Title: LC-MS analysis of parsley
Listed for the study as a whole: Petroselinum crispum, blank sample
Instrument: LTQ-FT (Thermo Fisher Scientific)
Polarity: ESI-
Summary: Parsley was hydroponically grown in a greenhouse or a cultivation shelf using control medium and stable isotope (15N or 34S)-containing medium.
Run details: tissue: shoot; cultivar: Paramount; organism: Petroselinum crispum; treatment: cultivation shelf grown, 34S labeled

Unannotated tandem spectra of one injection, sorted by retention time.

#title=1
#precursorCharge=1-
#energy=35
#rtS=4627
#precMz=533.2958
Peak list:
mz[234.9475]=0.03
mz[251.2595]=0.53
mz[253.1549]=0.09
mz[331.2415]=0.05
mz[409.3146]=0.02
mz[465.2036]=0.03
mz[480.3557]=0.03
mz[487.2661]=1.00
mz[497.7000]=0.05
mz[505.7245]=0.03
//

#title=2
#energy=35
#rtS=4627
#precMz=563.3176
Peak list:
mz[269.0845]=1.00
mz[270.0576]=0.02
mz[311.2063]=0.03
mz[413.3951]=0.02
mz[431.2045]=0.18
mz[443.3165]=0.06
mz[502.6856]=0.09
mz[503.4731]=0.29
mz[521.6810]=0.01
mz[545.2593]=0.03
//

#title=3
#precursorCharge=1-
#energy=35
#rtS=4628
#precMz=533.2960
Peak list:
mz[242.9992]=0.02
mz[251.1983]=0.64
mz[253.0875]=0.13
mz[258.1360]=0.02
mz[319.1487]=0.02
mz[458.7367]=0.03
mz[487.1262]=1.00
mz[496.2281]=0.01
mz[498.2415]=0.01
mz[515.5236]=0.04
//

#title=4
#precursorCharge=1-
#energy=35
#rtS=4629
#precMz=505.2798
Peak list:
mz[145.0635]=0.08
mz[163.0567]=0.01
mz[285.3515]=0.02
mz[413.3788]=0.46
mz[414.3471]=0.18
mz[431.3979]=1.00
mz[432.3413]=0.32
//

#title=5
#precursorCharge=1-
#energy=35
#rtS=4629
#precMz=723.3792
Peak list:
mz[220.9138]=0.02
mz[397.2220]=0.09
mz[459.1830]=0.04
mz[475.4896]=0.02
mz[635.5988]=0.04
mz[655.1258]=0.03
mz[677.2717]=1.00
mz[679.4535]=0.02
mz[691.1435]=0.02
mz[705.2873]=0.05
//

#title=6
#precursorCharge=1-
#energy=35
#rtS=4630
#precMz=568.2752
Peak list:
mz[208.8443]=0.12
mz[263.7993]=0.08
mz[378.8596]=0.04
mz[400.4521]=0.12
mz[403.2772]=0.04
mz[496.1493]=0.08
mz[505.5209]=1.00
mz[521.9396]=0.06
mz[522.5495]=0.15
mz[554.3317]=0.08
//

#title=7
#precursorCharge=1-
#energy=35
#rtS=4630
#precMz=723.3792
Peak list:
mz[325.0471]=0.05
mz[366.2181]=0.05
mz[397.1641]=0.06
mz[398.2213]=0.11
mz[646.4083]=0.03
mz[677.2388]=0.29
mz[678.2285]=1.00
mz[680.1464]=0.08
mz[688.4457]=0.06
mz[706.2222]=0.07
//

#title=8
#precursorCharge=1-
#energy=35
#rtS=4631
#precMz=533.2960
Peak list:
mz[251.3065]=0.56
mz[253.1564]=0.09
mz[487.1070]=1.00
mz[515.2738]=0.01
//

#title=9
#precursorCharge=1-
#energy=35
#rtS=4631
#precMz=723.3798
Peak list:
mz[235.0618]=0.02
mz[397.2538]=0.05
mz[415.3210]=0.04
mz[427.0133]=0.03
mz[479.2216]=0.01
mz[487.2290]=0.01
mz[631.2623]=0.01
mz[677.3092]=1.00
mz[679.3417]=0.02
mz[704.8259]=0.02
//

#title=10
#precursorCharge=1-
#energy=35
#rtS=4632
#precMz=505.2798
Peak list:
mz[144.9745]=0.07
mz[285.2910]=0.02
mz[413.3647]=0.47
mz[414.4065]=0.18
mz[431.3202]=1.00
mz[432.3983]=0.33
//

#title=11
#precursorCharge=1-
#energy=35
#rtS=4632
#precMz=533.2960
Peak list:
mz[251.2833]=0.29
mz[252.2496]=0.38
mz[253.1526]=0.03
mz[254.2644]=0.03
mz[287.2337]=0.02
mz[450.2429]=0.01
mz[487.3144]=0.07
mz[488.2668]=1.00
mz[490.2854]=0.02
mz[498.1800]=0.02
//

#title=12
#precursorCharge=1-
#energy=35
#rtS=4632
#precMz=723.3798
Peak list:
mz[367.0857]=0.03
mz[397.2885]=0.05
mz[398.1857]=0.06
mz[443.1991]=0.05
mz[659.6708]=0.04
mz[677.3030]=0.98
mz[678.3690]=1.00
mz[691.5392]=0.04
mz[702.4798]=0.06
mz[706.3032]=0.05
//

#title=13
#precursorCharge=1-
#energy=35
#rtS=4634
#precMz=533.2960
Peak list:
mz[235.1038]=0.02
mz[251.2368]=0.26
mz[252.2178]=0.35
mz[253.1438]=0.06
mz[254.1488]=0.03
mz[430.2178]=0.01
mz[488.0541]=1.00
mz[498.2088]=0.01
//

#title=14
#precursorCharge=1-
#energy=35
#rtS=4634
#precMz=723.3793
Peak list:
mz[322.0165]=0.03
mz[397.2549]=0.06
mz[398.1746]=0.03
mz[451.0519]=0.03
mz[476.3894]=0.03
mz[528.3945]=0.03
mz[677.2458]=1.00
mz[678.3585]=0.81
mz[679.5670]=0.03
mz[707.6619]=0.02
//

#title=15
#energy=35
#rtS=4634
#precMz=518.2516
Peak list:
mz[152.9849]=0.13
mz[240.0132]=0.02
mz[431.3615]=1.00
mz[432.9976]=0.01
mz[435.0944]=0.01
mz[464.8257]=0.01
mz[482.1583]=0.03
mz[497.7267]=0.01
mz[501.4107]=0.03
//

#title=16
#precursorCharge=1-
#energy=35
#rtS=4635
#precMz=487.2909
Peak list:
mz[235.2127]=0.04
mz[251.2299]=1.00
mz[253.1462]=0.12
mz[341.3752]=0.01
mz[441.3059]=0.02
mz[443.3232]=0.02
mz[451.0788]=0.01
mz[468.4948]=0.01
mz[470.3295]=0.01
//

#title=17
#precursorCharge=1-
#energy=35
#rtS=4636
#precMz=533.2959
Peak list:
mz[251.2022]=0.25
mz[252.2139]=0.34
mz[253.1260]=0.05
mz[254.0715]=0.04
mz[487.3395]=0.13
mz[488.1629]=1.00
//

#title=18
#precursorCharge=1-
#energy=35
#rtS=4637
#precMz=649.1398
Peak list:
mz[281.1535]=0.02
mz[434.3339]=0.02
mz[491.4381]=0.04
mz[573.5444]=0.03
mz[577.2195]=0.02
mz[590.6442]=0.02
mz[603.4210]=0.04
mz[605.1982]=1.00
mz[630.2681]=0.10
mz[631.4156]=0.03
//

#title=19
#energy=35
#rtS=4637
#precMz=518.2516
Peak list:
mz[152.9510]=0.10
mz[171.0573]=0.01
mz[431.2432]=1.00
mz[480.1563]=0.01
mz[482.4555]=0.01
mz[501.3876]=0.02
//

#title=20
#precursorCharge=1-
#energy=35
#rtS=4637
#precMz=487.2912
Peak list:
mz[235.0300]=0.03
mz[251.2143]=1.00
mz[253.1081]=0.08
mz[440.9458]=0.01
mz[470.3513]=0.01
//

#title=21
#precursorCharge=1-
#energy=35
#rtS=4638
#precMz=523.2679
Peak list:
mz[277.2598]=0.29
mz[295.3225]=1.00
mz[339.2592]=0.03
mz[358.6730]=0.06
mz[377.4267]=0.05
mz[479.0632]=0.43
mz[487.3818]=0.18
mz[490.2664]=0.14
mz[504.8666]=0.32
mz[505.4926]=0.63
//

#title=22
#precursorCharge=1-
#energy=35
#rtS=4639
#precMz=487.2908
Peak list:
mz[235.1588]=0.02
mz[251.1859]=1.00
mz[253.1536]=0.07
//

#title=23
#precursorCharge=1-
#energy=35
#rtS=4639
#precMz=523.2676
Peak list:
mz[167.0409]=0.09
mz[277.1504]=0.07
mz[295.3256]=1.00
mz[394.3768]=0.09
mz[477.1649]=0.14
mz[479.4114]=0.21
mz[487.1215]=0.09
mz[504.6807]=0.12
mz[505.5208]=0.09
mz[508.3447]=0.06
//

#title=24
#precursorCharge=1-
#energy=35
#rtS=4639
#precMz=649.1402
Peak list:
mz[192.9845]=0.05
mz[525.5538]=0.02
mz[573.9677]=0.02
mz[585.0226]=0.03
mz[586.2092]=0.02
mz[591.7342]=0.05
mz[605.2027]=1.00
mz[613.1796]=0.03
mz[630.6523]=0.06
mz[631.3322]=0.04
//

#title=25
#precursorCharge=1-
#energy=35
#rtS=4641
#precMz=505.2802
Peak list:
mz[145.0113]=0.05
mz[163.0266]=0.01
mz[285.2304]=0.02
mz[413.4119]=0.45
mz[431.3203]=1.00
//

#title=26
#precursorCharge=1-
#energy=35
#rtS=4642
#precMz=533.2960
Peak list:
mz[251.2772]=0.34
mz[252.2031]=0.24
mz[253.1678]=0.27
mz[295.3463]=0.04
mz[391.3661]=0.06
mz[449.3419]=0.21
mz[487.2332]=0.12
mz[488.4470]=0.20
mz[489.2551]=1.00
mz[517.2689]=0.14
//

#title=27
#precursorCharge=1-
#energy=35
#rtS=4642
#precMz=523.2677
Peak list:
mz[251.8150]=0.12
mz[273.1812]=0.11
mz[292.9660]=0.13
mz[327.3531]=0.14
mz[451.6941]=0.15
mz[467.2061]=0.10
mz[477.3864]=0.13
mz[479.1750]=0.13
mz[505.4774]=1.00
mz[507.1349]=0.12
//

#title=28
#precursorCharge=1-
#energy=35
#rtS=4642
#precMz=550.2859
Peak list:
mz[220.0727]=0.29
mz[267.9970]=0.18
mz[454.0524]=0.44
mz[464.2028]=0.26
mz[476.2700]=0.34
mz[490.3397]=1.00
mz[491.8947]=0.18
mz[501.5162]=0.18
mz[506.3815]=0.79
mz[514.1458]=0.44
//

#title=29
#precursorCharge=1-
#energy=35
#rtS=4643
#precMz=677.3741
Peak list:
mz[235.0451]=0.06
mz[287.2921]=0.02
mz[305.1711]=0.04
mz[397.1957]=1.00
mz[415.2418]=0.34
mz[440.1993]=0.02
mz[609.3928]=0.02
mz[631.2949]=0.02
mz[641.5679]=0.02
mz[645.3960]=0.03
//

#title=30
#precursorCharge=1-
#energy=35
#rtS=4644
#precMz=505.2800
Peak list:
mz[144.9436]=0.08
mz[285.2269]=0.02
mz[413.3617]=0.45
mz[431.3055]=1.00
mz[432.1203]=0.01
//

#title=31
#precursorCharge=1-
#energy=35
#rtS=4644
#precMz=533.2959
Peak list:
mz[251.2700]=0.32
mz[252.2258]=0.26
mz[253.2836]=0.22
mz[255.1932]=0.04
mz[449.3171]=0.21
mz[487.3588]=0.21
mz[488.6926]=0.53
mz[489.3389]=1.00
mz[491.0453]=0.05
mz[517.2796]=0.18
//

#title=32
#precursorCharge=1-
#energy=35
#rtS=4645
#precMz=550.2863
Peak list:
mz[242.8587]=0.17
mz[320.2618]=0.11
mz[325.2484]=0.16
mz[454.2025]=0.34
mz[463.0621]=0.12
mz[466.0564]=0.14
mz[490.3818]=1.00
mz[506.7790]=0.28
mz[518.5262]=0.12
mz[532.3516]=0.21
//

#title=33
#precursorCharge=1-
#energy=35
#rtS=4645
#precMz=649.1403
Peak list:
mz[403.2784]=0.04
mz[447.3466]=0.03
mz[569.1734]=0.06
mz[575.6219]=0.03
mz[587.4422]=0.04
mz[602.9952]=0.04
mz[604.4177]=0.07
mz[605.2869]=1.00
mz[613.5892]=0.02
mz[630.4297]=0.03
//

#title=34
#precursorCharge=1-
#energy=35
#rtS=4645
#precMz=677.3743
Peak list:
mz[235.0560]=0.07
mz[279.0728]=0.06
mz[287.2328]=0.08
mz[305.1639]=0.04
mz[397.1839]=1.00
mz[415.1841]=0.39
mz[449.3146]=0.02
mz[631.4217]=0.04
mz[645.1439]=0.03
mz[659.4109]=0.06
//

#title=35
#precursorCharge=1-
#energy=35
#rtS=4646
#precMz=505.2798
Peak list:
mz[144.9190]=0.07
mz[285.2859]=0.02
mz[413.3473]=0.50
mz[431.3400]=1.00
//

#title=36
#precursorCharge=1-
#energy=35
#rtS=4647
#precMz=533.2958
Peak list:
mz[152.8663]=0.05
mz[251.2769]=0.15
mz[252.2432]=0.19
mz[253.1787]=0.19
mz[254.1603]=0.04
mz[449.3802]=0.15
mz[487.1147]=0.08
mz[488.1138]=0.12
mz[489.2482]=1.00
mz[517.4152]=0.16
//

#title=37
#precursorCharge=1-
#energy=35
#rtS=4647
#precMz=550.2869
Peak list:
mz[219.8329]=0.55
mz[349.1475]=0.16
mz[406.3222]=0.32
mz[454.2178]=1.00
mz[476.2054]=0.36
mz[490.3004]=1.00
mz[504.3288]=0.21
mz[506.2553]=0.14
mz[514.5698]=0.13
mz[518.3560]=0.11
//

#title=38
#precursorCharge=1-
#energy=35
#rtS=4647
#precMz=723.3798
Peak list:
mz[519.3459]=0.09
mz[564.1656]=0.16
mz[641.5092]=0.07
mz[665.4975]=0.14
mz[678.3412]=0.44
mz[679.3959]=1.00
mz[681.1257]=0.34
mz[697.6269]=0.06
mz[706.5584]=0.10
mz[707.5161]=0.51
//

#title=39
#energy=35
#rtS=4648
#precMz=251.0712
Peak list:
mz[177.1188]=0.04
mz[179.0673]=0.04
mz[191.1231]=0.05
mz[206.1685]=0.04
mz[206.9410]=0.09
mz[208.1870]=0.09
mz[209.0013]=0.08
mz[221.2175]=0.03
mz[222.2324]=0.03
mz[233.1722]=1.00
//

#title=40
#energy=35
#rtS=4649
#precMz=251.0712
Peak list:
mz[148.8645]=0.01
mz[163.0018]=0.01
mz[182.8338]=0.02
mz[207.0806]=0.11
mz[208.1099]=0.04
mz[209.1685]=0.07
mz[215.2640]=0.05
mz[223.1832]=0.10
mz[224.2058]=0.02
mz[233.1730]=1.00
//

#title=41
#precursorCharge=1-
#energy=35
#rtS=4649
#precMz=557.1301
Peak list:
mz[163.0350]=0.03
mz[349.2922]=0.03
mz[425.1385]=0.02
mz[471.2278]=0.07
mz[481.3532]=0.02
mz[485.3448]=0.04
mz[497.0136]=0.02
mz[511.1569]=0.05
mz[513.2558]=1.00
mz[539.1025]=0.04
//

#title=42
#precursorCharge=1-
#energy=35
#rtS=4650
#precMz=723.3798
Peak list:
mz[235.0786]=0.12
mz[367.1227]=0.21
mz[531.3632]=0.17
mz[563.9424]=0.11
mz[665.5946]=0.77
mz[678.5931]=0.73
mz[679.4713]=1.00
mz[689.4338]=0.11
mz[707.4865]=0.19
mz[716.6884]=0.35
//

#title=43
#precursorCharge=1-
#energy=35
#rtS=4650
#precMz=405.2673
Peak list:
mz[313.3284]=0.03
mz[329.3747]=0.02
mz[341.2311]=0.26
mz[351.4139]=0.01
mz[359.2290]=1.00
mz[360.9363]=0.06
mz[369.4512]=0.02
mz[373.1807]=0.02
mz[377.1696]=0.05
mz[387.2374]=0.24
//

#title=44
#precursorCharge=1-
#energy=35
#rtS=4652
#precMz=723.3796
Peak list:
mz[291.3423]=0.02
mz[397.2510]=0.15
mz[415.1444]=0.02
mz[486.4590]=0.01
mz[635.3485]=0.02
mz[641.5424]=0.01
mz[661.2237]=0.01
mz[677.3100]=1.00
mz[679.3892]=0.02
mz[704.8210]=0.04
//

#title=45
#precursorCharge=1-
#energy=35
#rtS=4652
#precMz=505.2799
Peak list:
mz[145.0579]=0.08
mz[146.0013]=0.02
mz[237.1431]=0.02
mz[285.2795]=0.02
mz[413.3341]=0.52
mz[414.3436]=0.34
mz[431.3152]=1.00
mz[432.4295]=0.65
//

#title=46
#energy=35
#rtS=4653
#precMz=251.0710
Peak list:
mz[149.1940]=0.08
mz[193.1048]=0.05
mz[195.0291]=0.06
mz[205.2554]=0.05
mz[207.1691]=0.27
mz[207.9921]=0.08
mz[209.2531]=0.07
mz[222.0168]=0.07
mz[223.1307]=0.14
mz[233.2186]=1.00
//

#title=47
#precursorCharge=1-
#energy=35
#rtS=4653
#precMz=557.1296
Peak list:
mz[263.0061]=0.02
mz[349.3226]=0.03
mz[441.1928]=0.02
mz[472.8585]=0.05
mz[473.5720]=0.03
mz[499.3813]=0.03
mz[513.2448]=1.00
mz[539.4268]=0.04
mz[540.3948]=0.03
mz[541.4796]=0.03
//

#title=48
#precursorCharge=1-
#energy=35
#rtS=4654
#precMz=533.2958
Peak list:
mz[235.1077]=0.01
mz[251.2348]=0.59
mz[253.0550]=0.09
mz[487.1328]=1.00
//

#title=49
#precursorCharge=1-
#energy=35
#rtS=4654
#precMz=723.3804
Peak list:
mz[394.2128]=0.02
mz[397.2893]=0.17
mz[415.4398]=0.04
mz[577.1037]=0.03
mz[623.5834]=0.02
mz[639.1757]=0.08
mz[677.2685]=1.00
mz[678.9418]=0.03
mz[705.2504]=0.17
mz[706.3511]=0.02
//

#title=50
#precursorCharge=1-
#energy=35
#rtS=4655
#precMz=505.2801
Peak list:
mz[145.0526]=0.09
mz[146.0012]=0.01
mz[163.1592]=0.02
mz[413.3135]=0.53
mz[414.3916]=0.40
mz[431.3161]=1.00
mz[432.4104]=0.51
//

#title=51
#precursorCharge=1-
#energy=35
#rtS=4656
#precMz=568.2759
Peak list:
mz[425.4763]=0.05
mz[468.9136]=0.11
mz[470.1586]=0.05
mz[505.4208]=1.00
mz[522.2426]=0.12
mz[524.0688]=0.09
mz[536.5897]=0.07
mz[549.7491]=0.12
mz[550.7427]=0.23
mz[551.8239]=0.06
//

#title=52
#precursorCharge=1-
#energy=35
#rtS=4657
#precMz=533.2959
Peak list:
mz[251.2549]=0.67
mz[253.0639]=0.07
mz[487.1168]=1.00
mz[496.1591]=0.01
mz[497.3345]=0.01
//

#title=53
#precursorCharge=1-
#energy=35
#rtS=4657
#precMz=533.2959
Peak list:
mz[251.3110]=0.27
mz[252.2490]=0.54
mz[268.0581]=0.02
mz[287.2269]=0.02
mz[347.7308]=0.01
mz[450.2072]=0.03
mz[487.4558]=0.34
mz[488.2065]=1.00
mz[490.2228]=0.07
mz[496.0834]=0.02
//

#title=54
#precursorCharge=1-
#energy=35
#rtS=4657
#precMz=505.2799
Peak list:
mz[145.0054]=0.08
mz[285.2791]=0.01
mz[413.3510]=0.49
mz[414.3259]=0.15
mz[431.3199]=1.00
mz[432.3224]=0.29
//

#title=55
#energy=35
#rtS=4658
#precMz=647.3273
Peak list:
mz[279.2392]=0.03
mz[355.2357]=0.02
mz[437.0369]=0.03
mz[443.5327]=0.04
mz[563.2175]=0.08
mz[601.2716]=1.00
mz[601.9671]=0.03
mz[609.4650]=0.02
mz[610.9457]=0.03
mz[629.4058]=0.08
//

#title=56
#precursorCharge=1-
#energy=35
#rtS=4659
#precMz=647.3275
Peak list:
mz[414.9685]=0.03
mz[545.3868]=0.02
mz[562.7610]=0.01
mz[563.3876]=0.03
mz[573.1998]=0.01
mz[586.0211]=0.03
mz[587.1246]=0.02
mz[601.3611]=1.00
mz[605.2314]=0.04
mz[629.2166]=0.07
//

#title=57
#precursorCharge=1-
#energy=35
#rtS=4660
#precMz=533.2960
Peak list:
mz[251.1902]=0.33
mz[252.2916]=0.28
mz[253.2935]=0.05
mz[415.4283]=0.06
mz[486.5830]=0.07
mz[488.1212]=1.00
mz[490.2901]=0.05
mz[498.3751]=0.08
mz[514.1601]=0.08
mz[516.3006]=0.12
//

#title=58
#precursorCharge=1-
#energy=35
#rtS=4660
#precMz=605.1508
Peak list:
mz[269.0871]=1.00
mz[311.0263]=0.05
mz[401.3782]=0.03
mz[443.2035]=0.03
mz[473.2700]=0.38
mz[545.3041]=0.37
mz[559.1521]=0.06
mz[563.2336]=0.61
mz[563.9957]=0.03
mz[587.0168]=0.03
//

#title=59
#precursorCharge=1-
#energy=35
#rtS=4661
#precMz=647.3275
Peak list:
mz[411.3223]=0.03
mz[552.1778]=0.06
mz[556.9468]=0.03
mz[564.0416]=0.06
mz[593.2930]=0.05
mz[602.2441]=1.00
mz[602.9486]=0.05
mz[612.2187]=0.05
mz[630.4310]=0.06
mz[631.3368]=0.03
//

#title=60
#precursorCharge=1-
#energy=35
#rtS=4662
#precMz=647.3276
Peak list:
mz[323.1904]=0.02
mz[341.0779]=0.02
mz[447.5347]=0.02
mz[563.2294]=0.04
mz[587.3881]=0.02
mz[600.7592]=0.14
mz[601.4345]=1.00
mz[611.2266]=0.05
mz[615.2388]=0.02
mz[629.5908]=0.03
//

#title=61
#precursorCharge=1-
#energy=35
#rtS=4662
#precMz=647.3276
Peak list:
mz[342.1776]=0.10
mz[352.1665]=0.03
mz[428.3278]=0.03
mz[499.3232]=0.05
mz[560.4080]=0.05
mz[564.4415]=0.04
mz[601.2604]=0.06
mz[602.3466]=1.00
mz[604.5260]=0.04
mz[624.7328]=0.09
//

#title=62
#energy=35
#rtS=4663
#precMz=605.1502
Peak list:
mz[269.0693]=1.00
mz[443.2863]=0.07
mz[455.4009]=0.04
mz[473.2579]=0.37
mz[531.2784]=0.03
mz[545.2930]=0.35
mz[558.4680]=0.04
mz[559.4650]=0.09
mz[563.2390]=0.98
mz[586.9263]=0.04
//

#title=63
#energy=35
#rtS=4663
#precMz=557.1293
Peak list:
mz[296.3419]=0.02
mz[349.2097]=0.02
mz[431.2901]=0.03
mz[441.0015]=0.01
mz[469.3668]=0.02
mz[471.2603]=0.04
mz[482.4410]=0.01
mz[493.1468]=0.02
mz[513.2127]=1.00
mz[539.0613]=0.02
//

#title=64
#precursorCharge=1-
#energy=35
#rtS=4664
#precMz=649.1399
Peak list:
mz[447.4113]=0.06
mz[478.3248]=0.04
mz[507.3267]=0.04
mz[563.3253]=0.05
mz[575.4685]=0.08
mz[602.2496]=1.00
mz[603.3097]=0.10
mz[605.4219]=0.93
mz[622.3641]=0.05
mz[631.0235]=0.10
//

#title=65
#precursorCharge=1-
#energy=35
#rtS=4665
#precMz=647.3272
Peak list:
mz[279.1575]=0.04
mz[302.0014]=0.06
mz[500.4665]=0.04
mz[509.4181]=0.06
mz[564.5268]=0.09
mz[585.1506]=0.05
mz[602.2700]=1.00
mz[612.5328]=0.06
mz[626.8907]=0.03
mz[630.2333]=0.14
//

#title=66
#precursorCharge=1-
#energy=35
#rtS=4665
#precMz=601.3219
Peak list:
mz[277.2971]=0.47
mz[318.9507]=0.14
mz[323.1469]=0.27
mz[341.2073]=1.00
mz[527.4651]=0.04
mz[554.7755]=0.06
mz[557.3149]=0.04
mz[562.9289]=0.04
mz[563.5510]=0.05
mz[565.3392]=0.10
//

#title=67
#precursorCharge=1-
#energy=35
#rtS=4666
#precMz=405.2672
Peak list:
mz[341.4047]=0.22
mz[343.3247]=0.01
mz[359.2235]=1.00
mz[377.4066]=0.01
mz[385.7902]=0.01
mz[387.3833]=0.15
//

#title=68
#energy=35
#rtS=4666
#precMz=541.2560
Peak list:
mz[173.1198]=0.09
mz[291.1400]=0.04
mz[360.3094]=0.04
mz[388.9556]=0.08
mz[487.2015]=0.21
mz[495.3814]=0.56
mz[497.1788]=0.08
mz[505.3721]=1.00
mz[513.8192]=0.09
mz[523.4420]=0.50
//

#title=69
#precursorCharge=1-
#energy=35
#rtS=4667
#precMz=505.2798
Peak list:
mz[145.0471]=0.06
mz[163.0603]=0.01
mz[285.1949]=0.02
mz[413.4425]=0.48
mz[431.3231]=1.00
//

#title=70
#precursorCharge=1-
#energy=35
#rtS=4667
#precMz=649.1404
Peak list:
mz[412.0665]=0.06
mz[505.3296]=0.03
mz[561.4539]=0.03
mz[565.1710]=0.04
mz[602.3020]=1.00
mz[603.3602]=0.14
mz[605.2866]=0.93
mz[611.4744]=0.03
mz[612.6066]=0.07
mz[617.3748]=0.04
//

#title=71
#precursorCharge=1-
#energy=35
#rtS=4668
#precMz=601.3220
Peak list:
mz[291.3323]=0.04
mz[319.1416]=0.05
mz[323.2682]=0.24
mz[341.2173]=1.00
mz[349.2321]=0.03
mz[377.3290]=0.03
mz[554.5121]=0.04
mz[557.1752]=0.10
mz[563.2627]=0.09
mz[583.4506]=0.03
//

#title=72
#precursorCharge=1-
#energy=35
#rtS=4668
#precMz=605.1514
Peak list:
mz[269.1093]=1.00
mz[270.0340]=0.02
mz[311.1846]=0.06
mz[443.2864]=0.06
mz[455.1784]=0.03
mz[473.2353]=0.29
mz[532.3394]=0.02
mz[545.2869]=0.29
mz[563.2645]=0.65
mz[587.4677]=0.04
//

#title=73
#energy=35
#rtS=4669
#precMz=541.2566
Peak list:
mz[309.2432]=0.36
mz[429.0186]=0.14
mz[457.6740]=0.15
mz[473.3392]=0.16
mz[477.4048]=0.16
mz[495.4924]=0.82
mz[497.3101]=0.20
mz[505.4228]=1.00
mz[509.8950]=0.16
mz[523.1072]=0.18
//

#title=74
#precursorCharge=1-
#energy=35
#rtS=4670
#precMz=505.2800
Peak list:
mz[144.9194]=0.09
mz[162.9248]=0.01
mz[285.2865]=0.02
mz[413.3211]=0.56
mz[431.3359]=1.00
//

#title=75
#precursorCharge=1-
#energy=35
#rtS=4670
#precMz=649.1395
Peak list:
mz[558.1585]=0.02
mz[602.2234]=0.89
mz[603.0627]=0.19
mz[605.2751]=1.00
mz[606.5115]=0.03
mz[612.5491]=0.03
mz[614.3709]=0.05
mz[630.7505]=0.04
mz[631.3705]=0.03
mz[647.6257]=0.03
//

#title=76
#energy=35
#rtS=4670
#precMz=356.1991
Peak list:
mz[134.8868]=0.14
mz[188.1480]=0.50
mz[189.2033]=0.12
mz[205.2347]=0.29
mz[214.1878]=1.00
mz[220.2415]=0.16
mz[328.3449]=0.19
mz[337.3467]=0.27
mz[338.2899]=0.70
mz[341.2487]=0.27
//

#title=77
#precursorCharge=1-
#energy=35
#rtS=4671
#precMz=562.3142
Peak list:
mz[269.0139]=0.51
mz[311.1535]=0.02
mz[413.2703]=0.02
mz[431.2799]=0.12
mz[443.2709]=0.01
mz[493.8326]=0.02
mz[502.3366]=1.00
mz[512.4770]=0.05
mz[516.3669]=0.06
mz[544.5389]=0.02
//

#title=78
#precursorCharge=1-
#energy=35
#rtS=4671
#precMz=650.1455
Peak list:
mz[294.1990]=0.05
mz[514.4903]=0.06
mz[549.4914]=0.05
mz[562.7751]=0.04
mz[570.7305]=0.06
mz[602.3998]=0.12
mz[603.6599]=0.41
mz[606.2795]=1.00
mz[613.5343]=0.04
mz[631.8741]=0.21
//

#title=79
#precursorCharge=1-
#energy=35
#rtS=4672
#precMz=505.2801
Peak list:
mz[145.0427]=0.06
mz[285.3152]=0.02
mz[345.3832]=0.01
mz[413.3312]=0.54
mz[431.3310]=1.00
//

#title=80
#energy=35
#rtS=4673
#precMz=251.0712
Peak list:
mz[137.1150]=0.44
mz[195.0452]=0.21
mz[206.1492]=0.41
mz[207.0618]=1.00
mz[208.1103]=0.60
mz[209.2012]=0.48
mz[222.2111]=0.45
mz[223.0731]=0.76
mz[233.2847]=0.90
mz[235.1263]=0.36
//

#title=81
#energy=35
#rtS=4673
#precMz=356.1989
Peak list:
mz[188.0345]=0.39
mz[189.1927]=0.13
mz[205.2005]=0.29
mz[214.0529]=1.00
mz[220.1414]=0.17
mz[271.1454]=0.14
mz[328.3006]=0.38
mz[337.1759]=0.14
mz[338.2737]=0.78
mz[341.2574]=0.31
//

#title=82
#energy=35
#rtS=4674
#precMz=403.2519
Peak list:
mz[259.2682]=0.05
mz[339.3806]=0.63
mz[343.1512]=0.07
mz[357.1502]=1.00
mz[359.0900]=0.08
mz[360.0489]=0.08
mz[367.3789]=0.05
mz[369.2237]=0.08
mz[385.2787]=0.58
mz[387.1656]=0.08
//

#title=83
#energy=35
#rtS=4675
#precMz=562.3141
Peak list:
mz[269.1452]=0.15
mz[431.2311]=0.02
mz[502.3326]=1.00
//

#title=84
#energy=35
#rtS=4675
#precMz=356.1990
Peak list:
mz[188.1061]=0.25
mz[205.2179]=0.33
mz[213.1410]=0.15
mz[214.2065]=1.00
mz[215.1800]=0.15
mz[219.0491]=0.25
mz[328.2635]=0.34
mz[337.2840]=0.18
mz[338.3265]=0.79
mz[341.1891]=0.27
//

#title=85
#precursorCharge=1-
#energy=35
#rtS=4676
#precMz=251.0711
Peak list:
mz[137.0379]=0.21
mz[160.8572]=0.12
mz[192.9590]=0.11
mz[195.0981]=0.11
mz[207.1814]=1.00
mz[208.0833]=0.19
mz[209.2374]=0.37
mz[222.0150]=0.16
mz[223.2414]=0.44
mz[233.0102]=0.53
//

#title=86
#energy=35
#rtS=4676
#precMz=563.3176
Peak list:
mz[269.1329]=1.00
mz[269.9882]=0.05
mz[311.0753]=0.02
mz[391.2397]=0.03
mz[409.2877]=0.02
mz[431.1674]=0.17
mz[443.1705]=0.06
mz[502.5363]=0.13
mz[503.4512]=0.78
mz[519.2226]=0.01
//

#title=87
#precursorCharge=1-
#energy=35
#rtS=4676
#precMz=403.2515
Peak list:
mz[325.1366]=0.11
mz[339.2452]=1.00
mz[343.2867]=0.07
mz[357.0826]=0.98
mz[359.1359]=0.40
mz[371.1497]=0.15
mz[373.0258]=0.07
mz[375.1458]=0.08
mz[385.1976]=0.79
mz[387.4767]=0.08
//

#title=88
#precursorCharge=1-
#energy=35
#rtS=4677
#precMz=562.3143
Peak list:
mz[269.0415]=0.93
mz[270.1310]=0.05
mz[311.0870]=0.05
mz[391.1623]=0.02
mz[431.2555]=0.20
mz[432.4330]=0.02
mz[443.1478]=0.02
mz[502.5486]=0.26
mz[503.4874]=1.00
mz[517.0046]=0.03
//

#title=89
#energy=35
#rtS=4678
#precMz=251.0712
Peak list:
mz[137.0347]=0.22
mz[194.0829]=0.17
mz[206.0218]=0.14
mz[207.1100]=0.96
mz[207.8733]=0.69
mz[209.0141]=0.27
mz[222.1861]=0.31
mz[223.1153]=1.00
mz[233.1171]=0.28
mz[235.1498]=0.14
//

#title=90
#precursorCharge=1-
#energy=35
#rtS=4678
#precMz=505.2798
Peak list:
mz[144.9018]=0.09
mz[146.0177]=0.04
mz[285.1038]=0.02
mz[345.3226]=0.02
mz[413.3232]=0.43
mz[414.3370]=0.31
mz[431.3546]=0.90
mz[432.4174]=1.00
mz[460.1979]=0.02
mz[470.2010]=0.02
//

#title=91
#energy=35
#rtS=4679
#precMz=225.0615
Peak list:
mz[131.0525]=0.02
mz[164.9987]=0.03
mz[178.9816]=0.27
mz[181.1254]=0.04
mz[183.0556]=0.02
mz[207.0624]=1.00
mz[209.1604]=0.05
//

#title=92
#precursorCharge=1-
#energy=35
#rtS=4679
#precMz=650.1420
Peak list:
mz[319.2317]=0.11
mz[548.1791]=0.12
mz[583.2471]=0.11
mz[603.2217]=0.11
mz[604.4400]=0.28
mz[605.5760]=0.71
mz[606.3104]=1.00
mz[609.0922]=0.10
mz[614.6049]=0.21
mz[631.4012]=0.14
//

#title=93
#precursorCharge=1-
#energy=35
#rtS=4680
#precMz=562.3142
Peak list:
mz[269.1261]=0.48
mz[270.1592]=0.02
mz[311.1996]=0.03
mz[431.1924]=0.09
mz[432.4520]=0.02
mz[443.2441]=0.02
mz[502.3436]=0.27
mz[503.4124]=1.00
//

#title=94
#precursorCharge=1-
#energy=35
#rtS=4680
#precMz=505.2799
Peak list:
mz[145.0352]=0.08
mz[145.8665]=0.03
mz[413.3337]=0.47
mz[414.3858]=0.34
mz[419.3413]=0.03
mz[431.3448]=1.00
mz[432.3999]=0.85
mz[462.5152]=0.02
mz[470.2213]=0.02
mz[488.1992]=0.02
//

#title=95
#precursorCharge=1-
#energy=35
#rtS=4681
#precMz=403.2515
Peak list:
mz[231.1960]=0.06
mz[264.3209]=0.03
mz[299.2471]=0.06
mz[339.3267]=0.65
mz[343.2301]=0.05
mz[345.2712]=0.03
mz[357.3044]=1.00
mz[375.1877]=0.17
mz[375.9394]=0.04
mz[384.8446]=0.13
//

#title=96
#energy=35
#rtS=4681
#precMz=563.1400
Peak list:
mz[269.1447]=0.11
mz[431.2195]=0.02
mz[502.3770]=1.00
mz[503.4451]=0.13
//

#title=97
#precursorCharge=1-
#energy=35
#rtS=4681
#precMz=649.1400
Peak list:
mz[339.2468]=0.12
mz[365.1670]=0.06
mz[429.3327]=0.07
mz[575.5630]=0.07
mz[587.3042]=0.07
mz[603.1487]=0.11
mz[604.0607]=0.20
mz[605.2999]=0.12
mz[606.3091]=1.00
mz[613.4528]=0.10
//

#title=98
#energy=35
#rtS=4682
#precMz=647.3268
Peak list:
mz[373.2300]=0.07
mz[509.1476]=0.09
mz[563.2833]=0.20
mz[567.8065]=0.12
mz[582.3945]=0.08
mz[587.5256]=0.17
mz[601.2840]=1.00
mz[602.7382]=0.11
mz[603.4478]=0.10
mz[606.5015]=0.13
//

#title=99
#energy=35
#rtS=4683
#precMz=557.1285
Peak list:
mz[261.1567]=0.02
mz[341.3459]=0.02
mz[348.9054]=0.03
mz[376.4075]=0.04
mz[477.3436]=0.03
mz[497.0959]=0.02
mz[513.1863]=1.00
mz[531.9402]=0.05
mz[539.3588]=0.04
mz[540.0569]=0.03
//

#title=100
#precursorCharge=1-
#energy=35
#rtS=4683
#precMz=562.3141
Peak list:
mz[269.0729]=0.18
mz[270.1985]=0.32
mz[432.2378]=0.06
mz[480.1548]=0.03
mz[486.4565]=0.02
mz[502.3450]=0.07
mz[503.7949]=0.48
mz[504.5128]=1.00
mz[520.5046]=0.05
mz[546.3348]=0.03
//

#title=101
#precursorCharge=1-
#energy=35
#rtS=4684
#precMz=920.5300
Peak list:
mz[597.2917]=0.38
mz[732.4798]=0.64
mz[794.3309]=0.38
mz[802.9488]=0.89
mz[808.5986]=0.65
mz[809.8714]=0.21
mz[837.0430]=0.20
mz[888.7036]=1.00
mz[897.9931]=0.53
mz[901.9926]=0.26
//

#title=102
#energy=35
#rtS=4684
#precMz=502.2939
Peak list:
mz[224.0746]=0.03
mz[242.2568]=0.02
mz[277.2963]=1.00
mz[410.1619]=0.02
mz[440.3582]=0.01
mz[456.1035]=0.12
mz[458.4785]=0.02
mz[483.3935]=0.01
mz[484.3090]=0.01
//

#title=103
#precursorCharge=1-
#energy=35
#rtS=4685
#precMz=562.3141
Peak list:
mz[255.2719]=0.02
mz[269.1473]=0.18
mz[270.1041]=0.18
mz[312.0286]=0.04
mz[391.3776]=0.02
mz[443.8201]=0.02
mz[503.5128]=0.43
mz[504.4354]=1.00
mz[518.1083]=0.02
mz[528.3703]=0.04
//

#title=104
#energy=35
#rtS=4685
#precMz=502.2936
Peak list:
mz[224.1270]=0.02
mz[242.1941]=0.02
mz[275.2343]=0.01
mz[277.2138]=1.00
mz[413.3611]=0.01
mz[456.2029]=0.09
//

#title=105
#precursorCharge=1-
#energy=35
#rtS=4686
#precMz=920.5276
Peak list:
mz[562.5756]=0.40
mz[592.3446]=0.26
mz[606.1791]=0.32
mz[621.6312]=0.17
mz[652.0640]=0.48
mz[789.6898]=1.00
mz[839.7088]=0.32
mz[884.2515]=0.48
mz[897.6090]=0.42
mz[903.0477]=0.25
//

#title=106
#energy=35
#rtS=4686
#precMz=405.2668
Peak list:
mz[293.2639]=0.03
mz[308.9910]=0.03
mz[317.2360]=0.01
mz[328.8047]=0.01
mz[333.3126]=0.07
mz[337.0358]=0.02
mz[341.3732]=0.29
mz[359.3276]=1.00
mz[377.1452]=0.02
mz[386.8922]=0.03
//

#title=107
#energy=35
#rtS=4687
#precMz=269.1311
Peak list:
mz[151.0733]=0.13
mz[158.9842]=0.08
mz[181.1684]=0.10
mz[197.0414]=0.07
mz[201.2080]=0.22
mz[223.1191]=0.66
mz[225.0060]=1.00
mz[226.2161]=0.08
mz[251.1720]=0.34
mz[253.7770]=0.25
//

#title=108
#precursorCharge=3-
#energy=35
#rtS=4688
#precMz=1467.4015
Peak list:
mz[1295.6295]=0.20
mz[1328.1149]=0.09
mz[1428.5050]=0.22
mz[1432.3479]=0.17
mz[1437.0874]=0.09
mz[1438.4550]=1.00
mz[1443.0492]=0.43
mz[1447.0435]=0.15
mz[1943.7034]=0.11
mz[1966.1454]=0.15
//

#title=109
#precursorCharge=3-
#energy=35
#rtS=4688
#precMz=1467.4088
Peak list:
mz[1295.7878]=0.13
mz[1310.3711]=0.11
mz[1428.5886]=0.10
mz[1432.7815]=0.15
mz[1438.5134]=1.00
mz[1443.1704]=0.22
mz[1447.2902]=0.33
mz[1453.1903]=0.12
mz[1944.1682]=0.12
mz[1965.8458]=0.11
//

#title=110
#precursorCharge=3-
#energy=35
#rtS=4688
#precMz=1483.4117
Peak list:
mz[661.8481]=1.00
mz[817.2783]=0.54
mz[906.6462]=0.45
mz[987.8678]=0.31
mz[1085.3246]=0.28
mz[1359.5566]=0.29
mz[1454.1222]=0.64
mz[1990.8958]=0.83
//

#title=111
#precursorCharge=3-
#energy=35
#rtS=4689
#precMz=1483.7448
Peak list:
mz[1310.0193]=1.00
mz[1356.7869]=0.77
mz[1358.2339]=0.49
mz[1432.2045]=0.35
mz[1453.3855]=0.52
mz[1463.5862]=0.34
mz[1514.1365]=0.17
mz[1820.3771]=0.50
mz[1871.8605]=0.28
mz[1965.8141]=0.26
//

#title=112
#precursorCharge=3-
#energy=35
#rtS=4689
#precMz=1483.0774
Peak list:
mz[1210.0547]=0.18
mz[1468.5732]=1.00
mz[1954.9408]=0.68
//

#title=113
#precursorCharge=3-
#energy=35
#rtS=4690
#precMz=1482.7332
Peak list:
mz[1454.8270]=0.93
mz[1462.6469]=1.00
//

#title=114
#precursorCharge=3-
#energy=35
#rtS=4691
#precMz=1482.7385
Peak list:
mz[1352.8867]=0.05
mz[1443.0127]=0.11
mz[1454.0405]=0.21
mz[1457.2170]=1.00
mz[1459.3842]=0.70
mz[1987.0739]=0.25
//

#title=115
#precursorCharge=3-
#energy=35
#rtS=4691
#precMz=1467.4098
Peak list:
mz[1295.7379]=0.09
mz[1422.3000]=0.09
mz[1428.3732]=0.10
mz[1432.5184]=0.19
mz[1438.4449]=1.00
mz[1443.0364]=0.25
mz[1447.1305]=0.34
mz[1453.1190]=0.21
mz[1943.9379]=0.11
mz[1965.8591]=0.15
//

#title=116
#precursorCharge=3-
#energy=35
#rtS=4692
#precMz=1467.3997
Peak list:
mz[1295.8910]=0.13
mz[1310.4130]=0.10
mz[1428.5173]=0.08
mz[1432.8145]=0.14
mz[1438.4891]=1.00
mz[1443.1461]=0.27
mz[1447.2916]=0.34
mz[1453.0604]=0.12
mz[1943.8805]=0.10
mz[1965.9276]=0.14
//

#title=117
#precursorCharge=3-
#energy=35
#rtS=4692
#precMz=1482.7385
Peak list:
mz[628.3067]=1.00
//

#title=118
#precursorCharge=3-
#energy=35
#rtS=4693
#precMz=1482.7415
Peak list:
mz[1308.7026]=1.00
mz[1331.0178]=0.94
mz[1422.6165]=0.12
mz[1468.5814]=0.47
//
